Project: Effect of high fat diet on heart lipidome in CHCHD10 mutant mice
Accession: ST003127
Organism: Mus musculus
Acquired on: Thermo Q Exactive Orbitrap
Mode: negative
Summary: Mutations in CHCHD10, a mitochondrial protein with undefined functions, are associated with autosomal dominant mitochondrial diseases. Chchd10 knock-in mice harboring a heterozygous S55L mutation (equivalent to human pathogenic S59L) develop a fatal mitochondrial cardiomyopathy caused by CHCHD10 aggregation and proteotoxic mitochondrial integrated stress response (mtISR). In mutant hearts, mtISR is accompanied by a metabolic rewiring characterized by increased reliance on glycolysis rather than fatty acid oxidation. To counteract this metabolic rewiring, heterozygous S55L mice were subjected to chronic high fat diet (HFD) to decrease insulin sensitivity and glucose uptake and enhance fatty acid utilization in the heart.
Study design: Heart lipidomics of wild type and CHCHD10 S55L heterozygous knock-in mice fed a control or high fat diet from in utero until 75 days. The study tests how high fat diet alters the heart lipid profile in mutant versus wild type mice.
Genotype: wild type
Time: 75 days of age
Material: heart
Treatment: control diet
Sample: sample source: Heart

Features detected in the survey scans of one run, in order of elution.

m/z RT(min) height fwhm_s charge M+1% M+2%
924.670 21.21 6.4e4 7 - - -
877.705 21.23 3.4e5 9 1 61 16
693.580 21.23 1.9e5 19 1 41 -
719.565 21.23 1.4e5 12 1 29 -
613.561 21.23 8.7e4 7 - - -
856.624 21.25 6.7e5 9 1 55 62
818.629 21.25 3.4e5 9 1 59 42
896.642 21.25 2.4e5 9 1 90 40
1066.628 21.25 9.0e4 15 1 76 -
675.667 21.25 5.9e4 8 1 43 -
1043.625 21.25 5.7e4 11 1 89 -
947.645 21.27 2.1e5 11 1 49 14
920.627 21.27 1.5e5 14 1 54 40
986.757 21.27 1.2e5 11 1 65 -
997.628 21.27 9.6e4 12 - - -
703.570 21.27 7.8e4 12 - - -
930.654 21.29 6.3e5 11 1 49 15
981.652 21.29 5.9e5 12 1 62 17
903.636 21.29 3.1e5 12 1 51 35
998.642 21.29 2.5e5 12 1 55 17
929.638 21.29 1.7e5 12 - - -
971.622 21.29 1.3e5 12 1 47 38
975.635 21.29 1.3e5 11 1 55 -
211.422 21.29 6.7e4 11 - - -
686.577 21.29 6.6e4 8 - - -
1032.619 21.29 6.6e4 9 1 65 -
1039.612 21.29 5.6e4 12 - - -
785.650 21.31 4.4e5 11 1 59 17
922.695 21.31 9.1e4 9 - - -
988.613 21.31 7.5e4 12 1 54 102
1015.630 21.31 6.7e4 12 - - -
1165.768 21.33 2.7e5 20 1 73 27
1049.640 21.33 1.7e5 12 1 56 18
1055.734 21.33 1.4e5 11 1 67 -
830.609 21.35 6.5e5 9 1 59 -
874.597 21.35 1.8e5 10 1 51 -
636.880 21.35 8.4e4 15 1 35 -
610.542 21.35 8.2e4 13 - - -
898.597 21.35 7.8e4 9 1 48 -
600.897 21.35 6.5e4 22 - - -
893.668 21.37 1.6e5 10 1 65 31
891.588 21.37 9.4e4 11 1 43 -
601.897 21.37 7.0e4 15 - - -
603.893 21.37 6.6e4 14 - - -
717.601 21.37 6.5e4 11 - - -
769.353 21.37 6.0e4 6 - - -
820.646 21.39 7.2e5 11 1 49 14
634.882 21.39 2.7e5 21 - - -
962.689 21.39 1.3e5 10 1 63 -
632.887 21.39 1.2e5 19 - - -
627.533 21.39 9.9e4 10 - - -
888.633 21.39 8.7e4 10 - - -
900.661 21.39 7.3e4 13 - - -
271.055 21.39 6.5e4 24 - - -
687.589 21.41 9.1e4 24 1 41 -
896.681 21.41 6.6e4 8 1 43 -
780.374 21.43 7.0e4 7 1 54 95
1139.753 21.47 2.4e5 11 1 67 21
1217.798 21.47 2.0e5 21 1 71 31
379.156 21.47 6.5e4 44 - - -
898.691 21.47 6.5e4 11 1 72 -
808.623 21.49 5.4e5 11 1 52 17
1193.790 21.49 1.3e5 22 - - -
876.613 21.49 7.9e4 9 1 51 -
1465.970 21.51 5.7e5 322 1 43 14
786.603 21.51 1.2e5 12 1 56 -
753.409 21.51 1.1e5 9 1 49 99
1035.729 21.51 8.3e4 8 1 88 -
1100.771 21.51 7.5e4 7 1 58 -
932.775 21.51 7.0e4 11 1 62 -
1031.733 21.51 6.6e4 13 1 58 -
733.496 21.51 6.4e4 8 - - -
1173.774 21.51 5.6e4 14 1 89 -
1018.743 21.53 6.6e5 9 1 51 18
832.622 21.53 4.0e5 11 1 54 -
752.551 21.53 3.1e5 11 1 58 -
717.433 21.53 2.0e5 9 1 52 61
737.491 21.53 1.8e5 8 1 38 -
779.652 21.53 1.7e5 8 1 57 -
783.612 21.53 1.4e5 8 1 41 -
1086.729 21.53 1.1e5 8 1 62 -
904.745 21.53 1.0e5 8 1 73 -
757.624 21.53 8.8e4 11 1 40 -
1222.120 21.53 7.4e4 6 1 109 80
886.752 21.53 6.8e4 9 - - -
396.146 21.53 6.6e4 18 - - -
1192.787 21.55 3.0e5 25 - - -
836.617 21.55 1.9e5 8 1 51 -
739.573 21.55 6.7e4 8 - - -
410.162 21.55 6.7e4 16 - - -
767.448 21.55 6.4e4 6 1 76 -
956.660 21.55 6.0e4 12 - - -
727.462 21.55 6.0e4 12 - - -
805.479 21.55 6.0e4 6 - - -
644.596 21.56 2.0e5 8 1 32 -
1026.754 21.56 1.8e5 11 1 69 -
1000.736 21.56 1.3e5 8 1 76 -
918.760 21.56 1.1e5 8 1 55 -
670.600 21.56 1.1e5 15 1 56 -
1350.165 21.56 5.9e4 6 1 72 -
638.998 21.56 5.6e4 7 - - -
888.671 21.58 5.5e5 14 1 59 18
885.707 21.58 3.4e5 12 1 56 21
824.581 21.58 1.6e5 11 1 52 -
841.570 21.58 1.3e5 8 1 36 -
815.554 21.58 1.0e5 7 - - -
622.578 21.58 9.4e4 11 - - -
905.659 21.58 7.0e4 12 1 61 -
953.696 21.58 6.7e4 6 - - -
879.645 21.58 6.0e4 7 1 67 -
779.424 21.58 5.6e4 6 - - -
798.565 21.60 1.4e5 7 1 47 -
743.448 21.60 8.1e4 12 1 74 68
930.761 21.60 5.7e4 9 - - -
618.581 21.62 3.9e5 9 1 38 16
938.686 21.62 2.1e5 9 1 59 -
848.695 21.64 2.9e5 9 1 20 -
874.700 21.64 2.3e5 8 1 51 -
779.571 21.64 1.2e5 9 - - -
623.575 21.64 1.2e5 9 1 51 -
805.670 21.64 1.2e5 11 1 55 -
763.507 21.64 1.1e5 12 1 36 -
703.566 21.64 9.4e4 11 - - -
894.622 21.64 8.9e4 22 1 54 -
818.626 21.64 6.7e4 11 - - -
720.372 21.64 5.8e4 7 - - -
1033.748 21.66 2.5e5 11 1 64 19
686.577 21.66 1.7e5 9 - - -
985.638 21.66 1.3e5 13 - - -
1064.657 21.66 1.1e5 11 - - -
1004.618 21.66 1.1e5 12 - - -
1046.633 21.66 9.3e4 14 1 72 36
910.662 21.66 8.1e4 8 - - -
1076.773 21.66 7.6e4 8 - - -
1075.720 21.66 6.3e4 11 - - -
799.665 21.68 6.6e5 8 1 46 20
749.589 21.68 5.3e5 8 1 67 15
1012.657 21.68 2.8e5 13 1 58 16
943.653 21.68 1.9e5 11 - - -
1000.773 21.68 1.5e5 9 1 56 -
911.661 21.68 1.4e5 11 1 58 -
1080.643 21.68 9.7e4 14 1 73 -
1011.640 21.68 9.7e4 11 - - -
214.926 21.68 8.4e4 9 - - -
995.667 21.70 5.8e5 12 1 58 19
1002.628 21.70 7.7e4 13 1 68 -
1057.636 21.70 7.3e4 9 1 71 -
973.673 21.70 6.9e4 11 1 61 -
758.608 21.72 5.1e5 8 1 52 15
917.651 21.72 3.7e5 11 1 52 45
961.660 21.72 2.7e5 14 1 53 19
782.608 21.72 2.6e5 21 - - -
934.640 21.72 1.7e5 14 1 59 48
989.651 21.72 1.4e5 11 1 68 -
1063.656 21.72 1.4e5 13 - - -
859.624 21.72 1.0e5 8 - - -
1463.962 21.72 7.1e4 18 1 91 -
986.643 21.72 6.3e4 12 1 71 -
1068.758 21.72 5.8e4 9 - - -
1005.620 21.72 5.8e4 12 - - -
1077.775 21.72 5.7e4 9 - - -
914.689 21.76 3.6e5 10 1 64 21
1052.770 21.76 2.7e5 10 1 66 23
1029.648 21.76 8.9e4 14 - - -
1002.752 21.78 5.9e4 8 1 70 -
710.632 21.80 3.9e5 10 1 51 13
1057.750 21.80 3.9e5 11 1 66 -
872.685 21.80 1.5e5 8 - - -
727.622 21.82 4.0e5 10 1 45 13
826.635 21.82 2.2e5 10 1 56 14
700.603 21.82 1.4e5 10 - - -
765.626 21.84 6.3e4 17 1 51 -
640.590 21.86 3.4e5 8 1 43 -
657.581 21.86 2.4e5 8 1 40 11
784.624 21.86 7.9e4 15 - - -
850.634 21.88 6.2e5 8 1 48 17
800.619 21.88 5.5e5 11 1 52 12
771.640 21.88 1.7e5 10 1 51 -
747.518 21.88 7.2e4 27 - - -
935.611 21.88 5.8e4 8 - - -
868.607 21.88 5.6e4 10 1 58 -
721.612 21.90 1.7e5 10 1 53 -
984.744 21.90 1.6e5 10 1 62 28
1083.765 21.90 8.1e4 13 1 94 -
393.172 21.90 6.5e4 73 - - -
720.577 21.92 4.7e5 8 1 45 12
606.582 21.92 2.9e5 8 1 39 11
704.621 21.92 2.5e5 11 1 47 11
674.587 21.92 1.3e5 12 1 44 36
731.449 21.92 1.1e5 8 1 47 74
767.427 21.92 8.3e4 8 1 41 75
793.670 21.92 6.9e4 8 1 57 -
694.593 21.92 6.6e4 8 - - -
932.777 21.92 6.5e4 6 1 46 -
770.608 21.92 6.0e4 8 - - -
684.616 21.94 3.9e5 12 1 46 12
701.606 21.94 3.4e5 13 1 44 12
766.569 21.94 1.3e5 8 1 73 -
902.687 21.94 1.1e5 11 1 54 -
379.156 21.94 7.2e4 38 - - -
